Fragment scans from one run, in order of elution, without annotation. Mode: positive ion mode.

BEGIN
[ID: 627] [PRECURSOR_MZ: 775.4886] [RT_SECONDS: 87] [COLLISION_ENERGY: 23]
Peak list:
151.1772 (0.36)
202.0888 (0.63)
228.9648 (1.00)
287.1714 (0.32)
289.2615 (0.41)
378.8647 (0.41)
394.2772 (0.35)
405.4206 (0.36)
460.3496 (0.39)
488.3876 (0.39)
591.2223 (0.40)
724.3710 (0.39)
END

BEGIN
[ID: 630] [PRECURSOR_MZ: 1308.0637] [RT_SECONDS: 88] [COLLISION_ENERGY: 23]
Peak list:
228.9618 (0.08)
664.5308 (0.04)
666.5217 (0.04)
778.4464 (0.15)
780.4436 (0.71)
782.4406 (1.00)
784.4370 (0.59)
786.4333 (0.16)
956.3184 (0.13)
958.3111 (0.16)
960.3109 (0.07)
1016.2698 (0.06)
END

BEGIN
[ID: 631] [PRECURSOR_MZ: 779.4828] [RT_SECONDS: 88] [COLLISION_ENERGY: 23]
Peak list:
160.1297 (0.21)
202.0658 (0.29)
228.9660 (0.43)
256.8210 (0.42)
259.3268 (0.19)
269.1818 (0.24)
274.7199 (0.22)
302.9440 (0.22)
370.7434 (0.21)
372.7375 (0.28)
428.6994 (0.26)
430.6967 (1.00)
432.6950 (0.58)
486.6574 (0.19)
488.6545 (0.57)
490.6532 (0.42)
546.6127 (0.46)
548.6125 (0.63)
606.5692 (0.39)
END

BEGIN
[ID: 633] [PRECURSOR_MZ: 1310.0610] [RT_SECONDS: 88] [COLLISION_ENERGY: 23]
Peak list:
202.0888 (0.07)
228.9576 (0.05)
228.9707 (0.06)
666.5251 (0.05)
778.4474 (0.08)
780.4426 (0.33)
782.4404 (1.00)
784.4378 (0.96)
786.4354 (0.58)
788.4328 (0.08)
956.3212 (0.07)
958.3109 (0.14)
960.3140 (0.21)
962.3069 (0.06)
END

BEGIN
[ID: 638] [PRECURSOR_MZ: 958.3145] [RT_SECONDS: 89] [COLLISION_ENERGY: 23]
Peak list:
202.0889 (0.36)
228.9650 (0.60)
233.2428 (0.20)
273.7730 (0.20)
430.6961 (0.23)
432.6932 (0.55)
488.6561 (0.26)
490.6525 (0.59)
546.6143 (0.56)
548.6111 (0.99)
550.6088 (0.79)
552.6031 (0.39)
604.5766 (0.23)
606.5678 (0.38)
608.5663 (0.77)
610.5637 (0.27)
664.5272 (0.80)
666.5256 (1.00)
668.5229 (0.54)
782.4440 (0.53)
784.4395 (0.56)
895.7996 (0.24)
END

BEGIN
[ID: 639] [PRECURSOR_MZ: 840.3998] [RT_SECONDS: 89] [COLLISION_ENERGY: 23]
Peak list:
88.0113 (0.32)
198.8621 (0.29)
228.9680 (1.00)
256.7977 (0.29)
256.8202 (0.32)
485.0831 (0.32)
490.6507 (0.51)
510.5941 (0.32)
606.5704 (0.42)
780.4418 (0.76)
782.4386 (0.63)
784.4371 (0.53)
END

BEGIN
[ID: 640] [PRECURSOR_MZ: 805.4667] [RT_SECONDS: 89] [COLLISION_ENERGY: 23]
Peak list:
98.0503 (0.17)
202.0887 (0.23)
254.8238 (0.36)
370.7419 (0.45)
372.7379 (0.33)
374.7377 (0.18)
399.7598 (0.24)
415.1364 (0.19)
428.6992 (0.33)
430.6973 (0.70)
455.7195 (0.54)
457.7165 (0.54)
486.6584 (0.59)
488.6537 (1.00)
513.6788 (0.21)
515.6734 (0.43)
546.6144 (0.66)
571.6357 (0.34)
573.6325 (0.34)
604.5728 (0.54)
629.5948 (0.19)
631.5925 (0.20)
END

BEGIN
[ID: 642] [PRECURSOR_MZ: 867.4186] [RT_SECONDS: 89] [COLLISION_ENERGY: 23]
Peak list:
90.9772 (0.27)
131.0752 (0.31)
201.0157 (0.28)
228.9553 (0.47)
228.9701 (1.00)
242.1147 (0.29)
401.7565 (0.29)
430.7438 (0.28)
784.4396 (0.46)
END

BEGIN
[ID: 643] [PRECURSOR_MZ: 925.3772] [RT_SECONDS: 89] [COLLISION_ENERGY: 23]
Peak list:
117.1188 (0.51)
157.0036 (0.46)
228.9617 (1.00)
344.7155 (0.44)
430.6983 (0.48)
490.6507 (0.67)
500.5974 (0.51)
522.0780 (0.49)
548.6118 (0.86)
573.6314 (0.54)
575.6334 (0.71)
606.5676 (0.87)
608.5636 (0.67)
726.5166 (0.50)
780.4445 (0.56)
END

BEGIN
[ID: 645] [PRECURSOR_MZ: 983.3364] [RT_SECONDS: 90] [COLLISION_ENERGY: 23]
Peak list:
138.9065 (0.19)
216.9228 (0.26)
228.9607 (0.91)
430.6961 (0.36)
488.6541 (0.32)
548.6114 (0.57)
550.6049 (0.26)
573.6321 (0.23)
606.5692 (0.50)
664.5269 (1.00)
666.5258 (0.41)
691.5431 (0.28)
722.4890 (0.28)
733.6307 (0.20)
782.4453 (0.34)
809.4493 (0.20)
END

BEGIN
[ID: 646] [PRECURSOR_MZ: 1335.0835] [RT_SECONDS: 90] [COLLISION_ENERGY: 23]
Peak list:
228.9644 (0.07)
595.7324 (0.05)
605.1394 (0.05)
648.6526 (0.05)
778.4475 (0.11)
780.4429 (0.51)
782.4405 (1.00)
784.4379 (0.54)
786.4335 (0.15)
805.4696 (0.06)
807.4627 (0.15)
809.4622 (0.22)
811.4623 (0.08)
956.3133 (0.08)
958.3115 (0.13)
960.3176 (0.06)
1177.3715 (0.05)
1220.7112 (0.05)
END

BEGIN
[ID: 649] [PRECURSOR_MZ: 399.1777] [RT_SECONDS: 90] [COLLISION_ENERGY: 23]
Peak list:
80.0858 (0.02)
228.9695 (0.08)
382.1392 (0.02)
399.1773 (1.00)
END

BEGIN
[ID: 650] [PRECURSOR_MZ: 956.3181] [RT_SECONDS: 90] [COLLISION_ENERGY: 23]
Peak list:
202.0659 (0.38)
228.9675 (0.27)
256.8212 (0.23)
281.2322 (0.18)
310.9791 (0.18)
430.6981 (0.44)
489.8306 (0.18)
490.6509 (0.37)
546.6152 (0.38)
548.6105 (0.84)
550.6083 (0.45)
589.0556 (0.19)
604.5730 (0.25)
606.5718 (0.55)
608.5671 (0.41)
662.5295 (0.36)
664.5283 (1.00)
666.5243 (0.55)
780.4442 (0.37)
782.4377 (0.34)
792.6215 (0.21)
801.5309 (0.18)
END

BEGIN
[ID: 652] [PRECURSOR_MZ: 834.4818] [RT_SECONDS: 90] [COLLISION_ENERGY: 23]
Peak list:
342.3647 (0.25)
355.0695 (1.00)
356.0707 (0.61)
357.0682 (0.64)
399.7558 (0.50)
428.6966 (0.26)
430.6956 (0.33)
455.7168 (0.27)
457.7168 (0.42)
459.7149 (0.31)
484.7349 (0.25)
488.6529 (0.34)
490.6523 (0.47)
515.6743 (0.74)
517.6693 (0.50)
548.6122 (0.46)
633.5908 (0.27)
731.5594 (0.25)
END

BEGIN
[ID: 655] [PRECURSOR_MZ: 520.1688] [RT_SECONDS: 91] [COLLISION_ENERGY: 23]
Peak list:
150.8503 (0.01)
228.9655 (0.06)
257.1572 (0.01)
280.1336 (0.01)
378.4521 (0.01)
503.3037 (0.02)
520.1685 (1.00)
END

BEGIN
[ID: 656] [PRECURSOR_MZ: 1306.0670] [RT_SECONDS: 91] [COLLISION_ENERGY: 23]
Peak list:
228.9623 (0.10)
666.5255 (0.06)
776.4495 (0.07)
778.4467 (0.33)
780.4441 (1.00)
782.4420 (0.88)
784.4376 (0.29)
954.3210 (0.11)
956.3158 (0.17)
958.3188 (0.08)
1012.2793 (0.05)
1014.2739 (0.07)
END

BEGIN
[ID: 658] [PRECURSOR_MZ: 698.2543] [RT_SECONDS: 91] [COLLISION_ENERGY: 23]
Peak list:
76.0288 (0.78)
142.0078 (0.96)
162.8037 (0.75)
189.1045 (0.80)
221.0844 (1.00)
295.1035 (0.88)
445.6508 (0.90)
456.9474 (0.84)
577.4894 (0.90)
587.8793 (0.96)
END

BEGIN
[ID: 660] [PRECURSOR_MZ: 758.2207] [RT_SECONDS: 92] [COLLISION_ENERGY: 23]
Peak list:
141.8573 (0.07)
149.0451 (0.14)
167.0558 (0.10)
221.0839 (0.10)
225.0431 (0.09)
228.9613 (0.15)
228.9743 (0.08)
239.0948 (0.16)
281.0507 (0.40)
295.1025 (0.07)
299.0616 (1.00)
311.7290 (0.07)
335.1496 (0.07)
341.0185 (0.12)
355.0699 (0.57)
359.0273 (0.35)
415.0357 (0.41)
421.4744 (0.07)
429.0888 (0.77)
475.0053 (0.08)
503.1067 (0.57)
758.2199 (0.09)
END

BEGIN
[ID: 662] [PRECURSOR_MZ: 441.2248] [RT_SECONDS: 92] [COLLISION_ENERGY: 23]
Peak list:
94.1102 (0.02)
120.1499 (0.02)
155.0528 (0.02)
177.9019 (0.02)
228.9634 (0.03)
230.1315 (0.02)
311.8557 (0.02)
380.2931 (0.02)
422.1895 (0.02)
441.2242 (1.00)
END

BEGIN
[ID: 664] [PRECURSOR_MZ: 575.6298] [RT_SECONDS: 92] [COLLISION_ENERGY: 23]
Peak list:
82.0801 (0.15)
164.1537 (0.15)
175.0211 (0.17)
202.0775 (1.00)
203.0849 (0.13)
237.7797 (0.18)
256.8212 (0.26)
422.1186 (0.15)
502.0094 (0.14)
END

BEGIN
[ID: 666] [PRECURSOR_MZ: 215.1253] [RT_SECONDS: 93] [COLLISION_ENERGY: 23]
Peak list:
202.0781 (0.02)
215.1256 (1.00)
END

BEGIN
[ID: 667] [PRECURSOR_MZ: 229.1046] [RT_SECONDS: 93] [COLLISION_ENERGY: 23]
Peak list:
82.0330 (0.01)
86.9412 (0.01)
120.9157 (0.01)
160.8482 (0.01)
168.9101 (0.01)
229.1043 (1.00)
END

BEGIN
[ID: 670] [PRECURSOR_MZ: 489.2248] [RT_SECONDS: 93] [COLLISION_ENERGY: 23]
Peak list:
80.9477 (0.04)
81.9813 (0.02)
196.8653 (0.03)
242.9791 (0.02)
254.8236 (0.04)
256.8198 (0.06)
319.1610 (0.02)
322.1433 (0.02)
368.7778 (0.02)
438.4591 (0.02)
489.2242 (1.00)
END

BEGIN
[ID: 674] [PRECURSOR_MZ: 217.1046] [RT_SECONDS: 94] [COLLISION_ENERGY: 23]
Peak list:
50.0712 (0.01)
80.9476 (0.08)
90.9764 (0.02)
127.9007 (0.01)
155.0701 (0.02)
202.0773 (0.08)
217.1042 (1.00)
END

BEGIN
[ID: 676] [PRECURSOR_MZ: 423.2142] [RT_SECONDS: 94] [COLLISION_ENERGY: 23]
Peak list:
110.8717 (0.03)
202.0775 (0.19)
203.0819 (0.03)
228.9635 (0.02)
356.9071 (0.02)
360.8057 (0.03)
423.2140 (1.00)
END

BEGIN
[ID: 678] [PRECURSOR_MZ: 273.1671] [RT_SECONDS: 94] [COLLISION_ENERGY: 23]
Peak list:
273.1299 (0.04)
273.1671 (1.00)
END

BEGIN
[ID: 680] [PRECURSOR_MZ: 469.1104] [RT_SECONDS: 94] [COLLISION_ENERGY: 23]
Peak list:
104.8498 (0.01)
105.8586 (0.01)
125.1143 (0.02)
202.0774 (0.09)
209.7639 (0.01)
228.9685 (0.02)
279.2920 (0.02)
366.0366 (0.01)
469.1100 (1.00)
END

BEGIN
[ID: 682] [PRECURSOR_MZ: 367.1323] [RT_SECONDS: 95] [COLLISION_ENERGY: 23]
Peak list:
62.0766 (0.29)
137.9819 (0.26)
160.0430 (1.00)
186.9496 (0.26)
208.0962 (0.23)
245.9807 (0.25)
266.2655 (0.26)
286.2306 (0.27)
313.2401 (0.26)
335.1073 (0.36)
362.6510 (0.25)
367.1345 (0.55)
END

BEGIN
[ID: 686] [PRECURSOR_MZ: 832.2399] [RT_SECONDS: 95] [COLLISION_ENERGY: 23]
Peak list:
88.0917 (0.10)
89.0759 (0.09)
98.9192 (0.09)
153.1497 (0.09)
155.9961 (0.08)
157.1227 (0.08)
193.0299 (0.09)
221.0846 (0.13)
228.9662 (0.29)
239.0953 (0.22)
281.0514 (0.24)
299.0622 (0.27)
355.0693 (1.00)
359.0276 (0.18)
415.0378 (0.17)
429.0876 (0.18)
430.6987 (0.11)
457.7186 (0.10)
489.6766 (0.10)
697.3822 (0.10)
803.6058 (0.10)
END

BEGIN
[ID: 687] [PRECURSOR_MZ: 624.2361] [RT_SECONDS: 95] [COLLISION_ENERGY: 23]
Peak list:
109.9868 (0.55)
202.0658 (1.00)
213.0560 (0.52)
228.9646 (0.63)
252.9516 (0.52)
367.2131 (0.59)
412.0109 (0.51)
467.7119 (0.55)
477.3959 (0.47)
504.3480 (0.48)
516.6732 (0.56)
END

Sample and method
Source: Homo sapiens
Acquired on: Thermo Orbitrap Exploris 240
Strain: HFF-hTERT fibroblasts
Treatment: mock infection
Time: 72 hours post infection
Material: cultured fibroblast cells
Run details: infection status: Uninfected; chromatography: Reversed phase; Phenomenex Kinetex C18 (100 x 2.1mm,2.6um)
Study: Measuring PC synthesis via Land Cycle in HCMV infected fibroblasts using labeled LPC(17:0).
